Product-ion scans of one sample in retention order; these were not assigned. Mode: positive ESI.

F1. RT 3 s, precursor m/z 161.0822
79.0292:109 92.0499:87 93.0449:494 95.0604:152 96.0444:208 105.0703:59 107.0604:50 108.0557:27 111.0555:88 119.0605:190 120.0557:902 121.0635:248 134.0712:159 161.0823:999

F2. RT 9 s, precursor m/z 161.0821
79.0294:117 92.0496:81 93.0448:566 95.0604:169 96.0443:214 107.0604:85 111.0554:86 119.0602:231 120.0556:869 121.0635:237 133.1009:60 134.0713:186 136.0507:60 161.0822:999

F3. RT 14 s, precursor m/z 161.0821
79.0292:51 93.0448:578 95.0604:151 96.0443:200 105.0699:109 107.0601:52 108.0557:46 111.0554:80 119.0604:204 120.0556:953 121.0635:258 133.1010:52 134.0714:171 161.0821:999

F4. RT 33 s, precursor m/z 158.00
78.9972:121 97.0076:366 106.9920:590 111.9683:18 125.0025:999 148.0185:17 158.0031:23

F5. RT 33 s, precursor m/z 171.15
84.0114:77 88.9527:168 89.0709:148 102.0220:204 106.9762:105 107.0008:77 112.0062:188 118.9839:301 120.0322:98 127.9892:157 130.0166:999 148.0273:218 154.9075:195 171.1492:220

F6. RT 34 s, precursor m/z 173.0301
80.9929:11 84.9599:11 97.0075:16 99.0033:95 100.0245:10 104.0085:29 122.0192:606 128.0194:13 131.9060:25 132.0036:267 149.9404:10 149.9612:12 150.0143:999 173.0306:20

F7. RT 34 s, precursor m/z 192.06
82.0139:47 86.9927:36 100.0244:115 105.0033:40 109.9786:25 110.0087:163 118.0350:27 118.9839:107 127.9893:50 128.0192:999 132.9028:40 146.0298:132 151.0352:38 154.9075:28

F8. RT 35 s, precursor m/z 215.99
148.9876:14 157.0261:241 164.9821:15 174.9669:18 192.9771:999 210.9879:140 215.9930:25

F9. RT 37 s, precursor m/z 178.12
91.0542:122 119.0492:414 178.1226:999

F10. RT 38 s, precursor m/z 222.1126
91.0542:117 98.0187:12 112.0167:14 118.0410:19 119.0493:399 135.0445:132 138.0546:25 163.0392:220 163.0749:23 178.1226:419 180.9015:92 219.7742:15 222.1127:999

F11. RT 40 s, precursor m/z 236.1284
126.0550:15 131.0490:16 138.0548:11 149.0596:41 162.0912:11 176.1061:25 177.0547:80 178.0893:19 190.1221:18 192.1019:12 218.0810:16 218.1010:7 218.1183:34 236.1278:999

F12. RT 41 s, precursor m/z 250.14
150.0914:5 162.0907:9 188.1064:10 190.1226:19 191.0697:23 192.1022:6 204.1020:19 204.1382:12 206.1175:12 214.1226:12 222.1122:6 232.0978:34 232.1334:39 250.1432:999

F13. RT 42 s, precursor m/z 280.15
126.0546:138 150.0909:142 165.1024:239 192.1019:209 194.1176:513 206.1191:161 216.1031:146 220.0970:140 220.1321:415 234.1492:457 257.0605:230 262.1043:999 262.1452:823 263.1394:143

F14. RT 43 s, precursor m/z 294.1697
234.1502:7 257.0092:8 258.1514:7 276.1235:21 276.1601:21 294.1697:999

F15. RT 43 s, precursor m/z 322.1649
107.8853:234 128.9192:264 164.1428:304 266.1722:255 280.1899:497 306.1706:999

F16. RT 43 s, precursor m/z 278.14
160.1125:8 173.0961:8 210.0348:7 219.0649:14 222.8999:7 232.0961:10 232.1326:11 240.9101:15 242.1171:10 242.1555:8 250.1075:8 260.0910:28 260.1270:50 278.1386:999

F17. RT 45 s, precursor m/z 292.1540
257.0085:13 274.1442:13 292.1548:999

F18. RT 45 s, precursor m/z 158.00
78.9972:119 84.9598:906 97.0077:355 102.9703:137 106.9920:579 111.9685:16 112.0758:11 120.9807:34 125.0026:999 125.9863:25 130.0079:14 143.9965:20 148.0187:13 158.0024:27

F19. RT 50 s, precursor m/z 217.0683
80.9481:168 84.9602:26 101.0593:24 111.0441:154 129.0544:28 155.0701:217 173.0811:179 186.7781:24 198.9846:106 217.0687:999

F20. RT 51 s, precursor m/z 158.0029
78.9973:118 84.9598:57 97.0077:351 102.9702:10 106.9920:569 111.9683:39 125.0025:999 130.0079:12 148.0186:11 158.0032:28

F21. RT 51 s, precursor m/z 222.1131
91.0543:136 118.0412:37 119.0492:436 126.0553:10 135.0441:119 138.0539:8 157.1952:7 163.0392:104 178.1227:457 204.1023:11 222.1125:999

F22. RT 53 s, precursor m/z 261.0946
97.0285:9 113.0597:13 127.8748:9 171.0628:20 182.0825:10 201.1260:10 205.1226:19 237.9085:16 254.2404:9 261.0946:999

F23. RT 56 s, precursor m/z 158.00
78.9972:126 84.9599:10 97.0076:326 106.9919:546 111.9684:12 125.0025:999 130.0080:11 148.0183:22 158.0031:25

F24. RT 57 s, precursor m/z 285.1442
81.0700:11 197.0920:136 223.1066:12 224.1156:46 225.1247:70 226.1313:48 228.8016:10 239.1027:82 239.1396:54 241.0831:13 252.1105:92 267.1349:15 270.1212:162 285.1441:999

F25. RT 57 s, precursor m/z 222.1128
91.0539:51 119.0491:197 135.0436:49 144.0640:9 163.0385:43 163.0748:15 176.1068:16 178.1226:200 190.0113:9 204.1019:38 210.1843:9 222.1119:999

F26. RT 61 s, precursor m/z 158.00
78.9972:133 84.0446:13 97.0077:404 106.9920:590 111.9683:15 125.0025:999 130.0079:15 148.0183:18 158.0030:20

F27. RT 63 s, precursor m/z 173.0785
90.9033:38 99.0034:47 99.0441:16 109.0650:15 109.1013:14 122.0192:316 127.0391:27 131.9296:48 132.0037:107 149.9403:76 149.9613:14 149.9792:18 150.0144:495 173.0786:999

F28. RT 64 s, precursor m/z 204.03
126.0550:18 138.0550:23 153.0160:62 154.9951:16 163.0011:23 168.1020:19 171.0264:105 173.0056:37 181.0108:999 182.9900:164 204.0272:32

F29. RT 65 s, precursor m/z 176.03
78.9971:72 97.0075:152 97.0652:15 106.9919:450 120.0807:274 125.0025:800 135.0045:14 141.0904:12 148.0182:14 153.0156:403 154.9947:71 158.0029:213 171.0264:999 173.0055:251

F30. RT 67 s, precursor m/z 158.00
78.9973:116 97.0076:368 106.9919:558 111.9685:16 112.0756:18 125.0025:999 130.0082:12 148.0186:13 158.0033:30

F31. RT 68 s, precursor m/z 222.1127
91.0543:55 107.0486:12 119.0492:217 135.0441:54 155.1646:12 158.0808:14 163.0391:67 163.0752:46 178.1226:182 181.0099:18 204.0667:12 204.1017:24 222.1126:999

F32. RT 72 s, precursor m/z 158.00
78.9973:122 97.0077:364 106.9920:578 111.9683:12 125.0026:999 148.0182:17 158.0032:21

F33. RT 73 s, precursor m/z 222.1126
81.1000:11 91.0543:64 119.0492:228 135.0441:71 163.0391:77 163.0752:22 178.0872:11 178.1227:211 189.0022:12 198.7837:13 204.0655:19 204.1017:43 204.1386:44 222.1127:999

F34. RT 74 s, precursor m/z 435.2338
95.0494:16 109.0288:15 127.0391:20 130.0177:13 155.0695:17 245.1493:380 435.2343:999

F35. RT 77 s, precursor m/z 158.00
78.9972:106 97.0076:361 106.9920:566 111.9684:14 112.0757:15 125.0025:999 129.9793:10 130.0078:11 148.0185:18 158.0030:25

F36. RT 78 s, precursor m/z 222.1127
91.0542:67 119.0492:253 135.0438:57 163.0389:103 163.0751:16 178.1226:230 190.1069:47 204.1017:68 204.1195:13 204.1382:17 222.1125:999

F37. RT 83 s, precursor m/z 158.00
78.9972:123 97.0077:366 106.9920:587 111.9684:18 125.0025:999 148.0185:13 158.0033:30

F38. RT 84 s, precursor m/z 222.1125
91.0542:80 119.0492:250 128.0035:10 134.0953:12 135.0438:77 161.1353:12 163.0388:144 163.0745:15 178.0856:15 178.1227:235 204.1024:50 204.1379:58 222.1125:999

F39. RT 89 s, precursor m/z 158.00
78.9972:118 97.0077:344 98.0601:12 106.9920:547 111.9685:19 112.0754:11 125.0025:999 130.0080:12 140.0702:11 148.0185:21 158.0028:20

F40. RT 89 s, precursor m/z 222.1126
91.0540:79 97.8650:11 119.0493:226 134.0429:11 135.0436:72 141.1618:11 145.0646:15 163.0389:172 163.0750:29 178.1225:263 204.1015:45 204.1390:52 210.2450:12 222.1127:999

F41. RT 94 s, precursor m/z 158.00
78.9972:135 97.0077:352 102.0915:11 106.9920:577 111.9684:17 125.0025:999 148.0187:16 158.0034:19

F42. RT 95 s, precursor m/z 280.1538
111.8611:9 178.0865:10 194.1175:12 200.9183:11 228.9144:15 234.1138:16 234.1483:14 262.0704:18 262.1048:18 262.1448:19 280.1543:999

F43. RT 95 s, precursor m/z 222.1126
91.0544:85 96.0426:10 119.0492:219 135.0439:57 162.0910:12 163.0390:136 163.0754:21 176.1058:13 178.1227:236 204.1015:63 204.1379:51 222.1127:999

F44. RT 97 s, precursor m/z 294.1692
81.9358:10 131.0531:9 188.1056:9 248.1660:10 276.1303:14 276.1598:22 294.1698:999

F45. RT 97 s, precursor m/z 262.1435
90.9766:10 119.0303:8 128.0710:9 168.8774:8 244.0240:12 244.1335:17 262.1436:999

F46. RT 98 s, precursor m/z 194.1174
107.0492:44 135.0440:431 141.9704:14 142.9784:11 170.9729:34 176.1069:31 194.1175:999

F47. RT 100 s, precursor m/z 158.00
78.9972:102 97.0077:339 98.0603:10 102.0915:11 106.9920:506 111.9682:21 112.0758:14 125.0026:999 130.0081:11 148.0189:16 158.0032:25

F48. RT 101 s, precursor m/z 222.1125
91.0543:92 107.0492:12 118.0408:16 119.0493:284 135.0441:102 162.0899:14 163.0391:150 163.0755:46 178.1226:314 204.0655:19 204.1017:71 204.1377:23 222.1129:999

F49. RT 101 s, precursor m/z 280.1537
134.0963:14 200.9191:10 234.1493:18 260.2125:10 262.1041:15 262.1442:14 263.1040:11 280.1543:999

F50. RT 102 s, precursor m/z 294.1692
77.0822:9 252.9719:10 276.1296:10 276.1608:17 277.2374:10 294.1700:999

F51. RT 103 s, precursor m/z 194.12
107.0492:34 135.0440:472 141.9703:15 142.9782:6 170.9735:28 176.0703:7 176.1061:32 194.1175:999

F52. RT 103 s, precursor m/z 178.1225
88.0216:12 91.0543:100 119.0492:413 129.9538:5 160.0396:5 160.1122:9 178.1227:999

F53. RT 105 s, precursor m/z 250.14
121.1216:8 176.1072:9 185.9278:15 188.1270:11 190.1233:14 203.9383:30 204.1389:9 208.9430:40 226.9545:48 232.0969:38 232.1334:51 250.1437:999

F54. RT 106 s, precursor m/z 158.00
78.9972:127 84.0446:11 97.0077:355 98.0601:15 106.9920:583 111.9686:17 112.0758:16 125.0025:999 130.0078:15 140.0704:14 148.0182:18 158.0033:21

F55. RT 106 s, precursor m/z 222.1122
80.0002:9 91.0540:71 107.0492:12 118.0410:19 119.0492:257 135.0440:93 163.0387:161 176.1069:16 178.1228:242 204.1017:46 204.1374:45 222.1129:999

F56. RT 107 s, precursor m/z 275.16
123.1197:21 139.0866:999 140.0705:20 154.0862:204 163.0865:280 181.0969:412 183.1129:77 201.1226:27 210.9500:39 215.1397:111 225.1222:31 233.1499:221 257.1266:32 265.0218:22

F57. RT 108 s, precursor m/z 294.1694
234.1485:18 247.1152:9 276.0857:11 276.1242:13 276.1602:15 277.1194:9 277.2354:14 294.1699:999

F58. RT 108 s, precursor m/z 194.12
107.0492:41 135.0441:437 141.9703:16 170.9726:21 176.0707:11 176.1062:19 194.1176:999

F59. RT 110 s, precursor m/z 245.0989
99.0436:21 133.1019:17 171.0647:20 199.1126:19 227.1066:17 245.0991:999

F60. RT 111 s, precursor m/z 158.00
78.9972:124 88.0757:14 97.0077:365 106.9920:567 111.9684:14 112.0758:25 125.0025:999 130.0078:12 130.0861:13 140.0704:19 148.0184:17 158.0031:20

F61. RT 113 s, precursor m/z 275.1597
112.0755:22 139.0866:999 140.0707:49 154.0863:266 157.0975:23 163.0867:309 181.0971:480 183.1132:81 201.1232:74 215.1393:162 225.1234:39 233.1495:243 257.1264:23 257.1484:24

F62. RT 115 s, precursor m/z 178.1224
88.0216:9 91.0543:120 119.0492:382 178.1226:999

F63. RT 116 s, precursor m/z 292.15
176.1434:182 211.0620:163 211.0962:144 232.1335:246 239.0150:142 256.1325:276 274.1083:244 274.1436:999 274.1776:204 282.7248:161

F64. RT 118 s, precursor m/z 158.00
78.9973:111 84.0446:11 97.0076:343 106.9920:523 111.9684:17 112.0756:16 125.0026:999 130.0078:12 140.0707:17 148.0185:16 158.0033:20

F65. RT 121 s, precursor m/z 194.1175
97.0650:7 107.0491:37 135.0440:440 141.9703:8 147.1169:35 148.1119:7 166.0867:14 170.9732:13 176.0706:7 176.1071:45 194.1175:999

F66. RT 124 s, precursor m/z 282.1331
88.0757:31 149.0966:64 151.0758:77 178.0863:139 191.1055:67 194.1175:90 222.1131:37 224.0920:136 236.1280:246 240.1239:63 246.1118:31 264.1221:95 264.1592:48 282.1334:999

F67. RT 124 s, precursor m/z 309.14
124.1120:142 176.1062:11 184.1330:31 247.1456:13 263.1028:40 263.1382:35 273.0860:31 273.1188:18 291.0974:74 291.1333:317 291.1689:18 292.0835:10 292.1183:13 309.1442:999

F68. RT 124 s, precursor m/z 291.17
93.0700:21 95.0491:16 99.0442:16 105.0700:21 202.1219:15 245.1293:21 247.1447:19 255.1095:15 255.1491:64 267.8828:16 273.0901:49 273.1242:55 273.1595:997 291.1706:999

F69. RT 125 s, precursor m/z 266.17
176.1063:71 188.0707:73 195.1009:154 198.1121:69 202.0862:213 204.1015:85 220.0967:240 220.1336:140 222.1126:82 222.1485:76 230.0808:145 248.0908:999 248.1279:379 248.1650:147

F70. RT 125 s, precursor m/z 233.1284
85.0285:9 109.0647:7 113.0593:5 145.1015:5 187.1234:114 189.1384:42 205.1336:6 215.0462:29 215.1189:37 216.1020:9 216.1383:24 233.1287:999

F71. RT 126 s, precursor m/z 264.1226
150.1278:14 160.1125:28 190.0861:6 200.1076:5 203.0937:11 218.1179:46 220.1332:13 222.1123:20 228.1026:19 246.1121:120 246.1506:15 264.1229:999

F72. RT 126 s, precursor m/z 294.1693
126.0552:7 139.1225:7 140.0704:6 194.1170:6 208.1335:8 234.1484:8 244.1188:6 258.1113:7 276.0861:19 276.1411:8 276.1659:6 277.1202:7 277.1553:7 294.1698:999

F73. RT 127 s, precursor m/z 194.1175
107.0491:35 135.0440:437 147.1171:18 148.1121:13 166.0862:22 170.9729:8 176.0705:14 176.1069:84 194.1175:999

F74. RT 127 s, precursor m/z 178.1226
88.0221:5 91.0543:107 118.0862:7 119.0492:402 160.1124:7 178.1226:999

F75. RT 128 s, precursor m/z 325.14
173.0962:17 215.1068:16 261.1223:56 262.1077:41 263.1390:20 279.1331:46 289.0822:16 289.1174:196 307.0910:49 307.1283:436 307.1657:45 308.0786:16 308.1121:64 325.1385:999

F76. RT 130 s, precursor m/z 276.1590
87.0187:7 123.0799:7 125.0599:7 131.0861:10 138.0547:10 162.0911:10 230.1166:21 232.1330:10 234.9501:9 241.0700:11 256.0437:9 258.1210:9 258.1486:47 276.1592:999

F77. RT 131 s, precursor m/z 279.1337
85.0286:12 116.0703:45 136.0757:58 149.0238:49 204.0438:10 215.1188:30 217.1331:15 218.1175:10 233.1289:41 235.1459:11 243.1122:35 261.0922:39 261.1228:223 279.1346:999

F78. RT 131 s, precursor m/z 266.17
175.0631:94 176.1070:104 188.0708:147 198.1129:93 202.0860:113 204.1010:185 206.1544:49 220.0969:132 220.1335:56 230.0817:190 230.1177:53 248.0914:999 248.1301:222 248.1648:155

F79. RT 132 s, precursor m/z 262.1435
102.0548:18 123.0802:36 126.0551:116 152.0704:38 162.0757:19 166.0864:10 168.0655:53 184.0975:48 186.0759:25 216.1389:16 220.1179:25 226.1080:42 244.1338:39 262.1438:999

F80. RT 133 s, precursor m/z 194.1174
107.0491:32 135.0441:414 148.1120:42 170.9734:12 176.0343:8 176.0713:7 176.1071:118 194.1176:999

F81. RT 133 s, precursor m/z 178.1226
88.0216:7 91.0543:105 118.0861:8 119.0492:409 160.0762:10 160.1114:13 178.1227:999

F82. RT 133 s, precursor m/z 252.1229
104.1072:59 132.1018:11 148.0758:19 162.0915:26 164.1436:12 174.0917:10 188.1068:21 206.0816:55 206.1178:38 216.1021:23 234.0790:45 234.1124:999 252.1227:306

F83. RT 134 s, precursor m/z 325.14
81.0336:135 140.0704:27 163.0421:87 261.0864:26 261.1205:33 262.1060:32 279.0987:53 279.1334:131 289.1140:63 290.1013:54 307.0877:57 307.1285:300 308.1130:64 325.1382:999

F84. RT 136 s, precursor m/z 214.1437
81.0700:11 88.0393:33 93.0702:43 95.0853:26 105.0698:35 119.0856:177 124.0755:31 133.1012:90 136.1121:269 142.0862:79 154.1227:146 178.1223:50 196.1329:249 214.1436:999

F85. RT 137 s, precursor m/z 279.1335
116.0704:46 136.0756:34 149.0235:70 151.0868:12 216.1025:13 217.1351:25 233.1294:29 234.1115:13 235.1434:15 261.0883:40 261.1233:163 261.1590:24 262.1070:40 279.1342:999

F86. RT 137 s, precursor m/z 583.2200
101.9258:11 128.0709:13 194.1181:11 217.0681:115 393.1367:129 407.1526:533 583.2212:999

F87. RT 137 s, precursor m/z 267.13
95.0492:15 105.0703:13 109.0650:15 161.0957:18 189.1022:53 203.1178:49 206.1174:14 221.1290:62 222.1120:17 231.1147:65 249.0906:25 249.1233:476 250.1066:17 267.1337:999

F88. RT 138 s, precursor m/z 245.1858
79.0543:32 96.0810:61 97.0648:13 111.0434:11 114.0914:922 115.0752:47 123.0678:18 126.0914:11 132.1020:268 163.0748:15 181.0494:14 227.1756:145 228.1595:851 245.1860:999

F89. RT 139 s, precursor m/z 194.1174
107.0492:28 135.0441:336 136.0758:11 137.0834:8 148.1123:31 170.9729:9 176.1071:154 176.1422:17 194.1177:999

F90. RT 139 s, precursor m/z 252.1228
104.1072:38 188.1070:25 206.0818:29 206.1183:19 216.1019:29 234.0746:25 234.1125:999 252.1230:227

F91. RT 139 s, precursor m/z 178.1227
91.0543:109 119.0492:383 160.0391:9 160.1121:20 178.1226:999

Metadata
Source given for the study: environmental samples
Acquired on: Q Exactive
Preparation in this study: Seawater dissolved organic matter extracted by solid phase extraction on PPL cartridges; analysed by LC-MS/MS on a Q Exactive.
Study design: Non-targeted LC-MS/MS of dissolved organic matter extracted from coral reef seawater collected during a cruise across several reef sites. The design compares reef water samples from different sites, with system blanks as controls.
Setting: coral reef
Extract: PPL solid phase extraction
Material: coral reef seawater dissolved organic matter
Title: Coral Reef DOM - HRAMP
